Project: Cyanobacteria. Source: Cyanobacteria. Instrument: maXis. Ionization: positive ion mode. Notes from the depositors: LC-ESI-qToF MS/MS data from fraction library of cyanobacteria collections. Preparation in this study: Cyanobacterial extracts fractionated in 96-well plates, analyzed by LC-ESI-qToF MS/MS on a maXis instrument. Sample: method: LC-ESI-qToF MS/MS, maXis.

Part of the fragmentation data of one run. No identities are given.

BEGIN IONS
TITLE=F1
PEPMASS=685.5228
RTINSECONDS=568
115.1103 36
158.9599 38
173.1226 38
175.0976 36
226.9509 100
242.9191 50
285.0621 38
426.2523 42
437.8193 43
472.9212 43
END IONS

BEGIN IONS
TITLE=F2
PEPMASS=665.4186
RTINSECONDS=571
226.9502 47
362.9211 33
384.1366 25
561.2812 32
589.2785 58
590.2845 36
591.2995 33
607.3949 31
608.3956 26
663.4568 100
END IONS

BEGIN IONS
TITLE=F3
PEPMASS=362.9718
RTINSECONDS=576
158.9604 35
168.1030 9
176.9678 11
226.9483 100
314.8599 9
324.0577 10
329.2594 10
330.7817 10
360.2352 20
361.2281 16
END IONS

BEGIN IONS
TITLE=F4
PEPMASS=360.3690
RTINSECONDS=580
73.9009 16
105.0681 16
122.0961 19
130.0832 13
140.9526 14
158.9648 38
226.9479 100
330.2032 13
341.2981 24
358.2267 12
END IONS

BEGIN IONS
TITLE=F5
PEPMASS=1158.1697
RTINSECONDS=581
158.9600 9
226.9536 13
271.0879 7
460.2535 7
494.5648 100
495.5660 58
496.5747 19
686.4327 6
955.5680 6
983.8115 7
END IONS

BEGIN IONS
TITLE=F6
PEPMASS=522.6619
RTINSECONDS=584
107.0849 27
184.8876 32
226.9512 44
294.9318 28
320.8618 100
386.9872 27
388.8440 35
463.2366 30
471.9650 27
520.5840 46
END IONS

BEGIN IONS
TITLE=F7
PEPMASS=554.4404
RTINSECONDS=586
144.0722 53
194.0808 59
352.8993 100
378.4651 65
417.7412 61
460.4239 58
552.4332 69
552.6208 57
552.9101 93
554.4401 98
END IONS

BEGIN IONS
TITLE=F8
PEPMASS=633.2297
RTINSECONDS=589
158.9583 65
226.9484 100
362.9277 86
430.9121 88
498.8985 40
503.2473 58
517.2298 42
549.2808 50
559.2643 91
560.2777 43
END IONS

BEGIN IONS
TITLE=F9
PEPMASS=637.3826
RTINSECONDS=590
158.9631 46
226.9482 81
362.9243 100
430.9136 64
498.8932 31
559.2690 40
560.2845 32
620.2843 30
634.1516 50
635.1481 74
END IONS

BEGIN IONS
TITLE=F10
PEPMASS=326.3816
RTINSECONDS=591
245.8854 56
256.2593 100
257.2623 57
276.8265 50
283.0907 54
286.3023 56
309.3241 60
324.2622 50
324.3268 50
END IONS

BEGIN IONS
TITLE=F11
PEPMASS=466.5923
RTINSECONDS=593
158.9660 87
223.0875 70
226.9518 81
242.2835 91
264.9287 75
329.2480 100
339.1594 83
342.9855 78
461.8889 94
463.2716 83
END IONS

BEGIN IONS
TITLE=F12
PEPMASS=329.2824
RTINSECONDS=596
199.9023 23
232.0894 27
239.2360 26
269.2684 22
274.2953 22
285.2821 23
286.2806 100
303.2898 25
316.7079 22
327.3413 23
END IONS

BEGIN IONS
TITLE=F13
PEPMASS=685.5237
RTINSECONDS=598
174.0149 53
206.9998 56
226.9475 100
327.0568 57
362.9193 53
428.8965 57
462.2882 54
465.2101 72
638.5104 61
683.9474 60
END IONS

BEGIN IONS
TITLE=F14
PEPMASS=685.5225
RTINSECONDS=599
173.0786 31
176.0212 35
226.9480 100
233.1733 37
264.1296 34
310.9117 33
362.9320 34
534.8586 35
547.0986 31
642.4235 37
END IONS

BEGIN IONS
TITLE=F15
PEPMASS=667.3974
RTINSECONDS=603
362.9160 61
465.2286 64
521.2894 61
522.2980 74
549.2830 100
566.2881 76
567.2964 54
593.2640 50
594.2648 54
664.4475 66
END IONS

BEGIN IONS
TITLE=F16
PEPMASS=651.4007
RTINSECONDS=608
499.2073 13
549.2796 22
559.2663 100
560.2700 40
561.2750 21
587.2601 13
588.2684 19
605.2806 12
633.3047 30
634.3141 13
END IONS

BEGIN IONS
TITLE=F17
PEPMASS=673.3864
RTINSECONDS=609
547.5586 33
581.2122 37
583.2654 54
599.2596 100
600.2626 60
601.2757 86
609.2512 37
627.2578 83
655.2811 37
670.4708 40
END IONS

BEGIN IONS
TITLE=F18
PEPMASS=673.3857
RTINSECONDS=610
522.1952 59
537.2251 55
583.2703 61
584.2625 53
599.2587 100
600.2661 86
601.2723 48
627.2606 81
628.2591 87
655.2911 70
END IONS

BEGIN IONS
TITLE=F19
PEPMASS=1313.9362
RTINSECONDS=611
430.9266 12
633.2995 13
635.9105 9
651.3157 100
651.7957 9
652.3201 35
653.3184 11
926.1535 10
1085.9774 10
1158.4857 9
END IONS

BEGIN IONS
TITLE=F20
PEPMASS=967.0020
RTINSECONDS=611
226.9497 6
494.5655 100
495.2989 11
495.5696 35
496.5742 4
END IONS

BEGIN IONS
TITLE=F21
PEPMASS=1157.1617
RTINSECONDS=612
114.9231 9
158.9635 17
226.9505 12
362.9351 8
494.5640 100
495.3011 37
495.5660 58
496.5818 11
686.4345 14
783.9930 9
END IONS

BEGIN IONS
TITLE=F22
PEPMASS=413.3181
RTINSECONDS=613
150.1727 15
199.1463 14
298.2339 15
301.1377 67
302.1367 19
371.1663 20
388.2232 15
410.4694 100
411.3171 23
411.4764 37
END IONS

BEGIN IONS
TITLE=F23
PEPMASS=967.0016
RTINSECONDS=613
226.9496 24
247.0916 8
288.9274 9
494.5607 100
494.8040 10
495.5660 51
496.5766 16
611.0101 9
865.8043 8
868.3245 9
END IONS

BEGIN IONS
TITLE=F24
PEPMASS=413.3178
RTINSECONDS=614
109.1002 20
157.0021 10
301.1363 27
302.1452 16
311.2587 11
371.1598 12
384.0997 11
410.4694 100
411.3093 30
411.4738 47
END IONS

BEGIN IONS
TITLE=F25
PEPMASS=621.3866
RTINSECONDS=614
185.8890 24
311.2926 28
340.3582 35
420.8623 24
446.2016 29
460.2295 33
505.2117 32
531.5669 24
561.2793 100
562.2828 62
END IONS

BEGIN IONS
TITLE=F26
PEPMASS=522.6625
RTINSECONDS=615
184.8936 70
226.9501 100
320.8638 63
342.9012 62
388.8531 69
421.4586 62
451.3706 67
485.7857 65
519.3669 63
520.5777 96
END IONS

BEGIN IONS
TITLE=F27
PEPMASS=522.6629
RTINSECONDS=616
193.1197 40
260.1144 50
320.8647 100
365.1861 37
388.8457 62
412.8979 37
451.3761 52
456.8341 40
507.3721 51
520.5812 56
END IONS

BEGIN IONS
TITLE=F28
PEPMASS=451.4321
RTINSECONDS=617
120.9882 38
177.0899 42
178.9914 36
226.9427 35
248.3104 39
273.0052 39
338.3656 37
413.2570 100
449.1782 57
449.8430 37
END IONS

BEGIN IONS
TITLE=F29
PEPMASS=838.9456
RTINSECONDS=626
158.9595 24
226.9504 100
242.9224 17
362.9315 16
430.9091 39
498.8852 17
566.8856 21
567.8824 12
634.8831 17
702.8561 31
END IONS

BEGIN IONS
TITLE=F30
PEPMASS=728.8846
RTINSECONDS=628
209.1045 5
226.9463 5
252.8733 8
266.1461 5
406.9028 5
571.3195 5
685.4334 100
686.4349 57
687.4453 14
688.4460 6
END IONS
